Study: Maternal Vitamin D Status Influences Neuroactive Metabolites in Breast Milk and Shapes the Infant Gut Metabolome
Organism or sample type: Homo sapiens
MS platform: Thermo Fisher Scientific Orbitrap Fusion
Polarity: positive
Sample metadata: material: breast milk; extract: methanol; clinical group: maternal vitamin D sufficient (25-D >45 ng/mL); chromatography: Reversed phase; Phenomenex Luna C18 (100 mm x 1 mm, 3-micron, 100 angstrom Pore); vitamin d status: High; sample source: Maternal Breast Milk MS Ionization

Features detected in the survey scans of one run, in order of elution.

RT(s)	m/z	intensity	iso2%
1676	239.2369	1.4e4	-
1676	475.3778	1.3e4	-
1676	573.4540	1.3e4	-
1676	474.3867	1.2e4	-
1678	236.1299	3.8e4	-
1678	431.3016	2.1e4	-
1678	596.4394	2.0e4	-
1678	605.4257	1.5e4	-
1679	235.1322	9.0e4	-
1679	359.2443	4.2e4	-
1679	524.3822	1.8e4	-
1679	597.4389	1.4e4	-
1680	235.6339	2.7e4	-
1682	371.3672	1.2e4	-
1683	545.4231	2.3e4	-
1683	503.4305	1.9e4	-
1683	452.3163	1.4e4	-
1683	427.3610	5.9e4	15
1683	147.0652	5.6e4	-
1683	485.3836	4.8e4	23
1683	473.3837	3.9e4	-
1683	604.4850	3.8e4	-
1683	615.4644	3.1e4	-
1683	459.3856	2.9e4	-
1683	447.3681	2.8e4	-
1683	434.3009	2.3e4	-
1683	491.3702	1.9e4	-
1683	479.3397	1.7e4	-
1683	481.2615	1.6e4	-
1683	405.3212	1.6e4	-
1683	531.4073	1.3e4	-
1685	235.6339	1.2e4	-
1685	146.9803	9.3e4	-
1688	146.9803	9.6e4	-
1689	524.3735	1.3e4	-
1690	371.2926	1.3e4	-
1692	147.0651	5.3e4	-
1692	371.3010	4.9e4	-
1692	361.1672	1.3e4	-
1693	543.4074	3.0e4	-
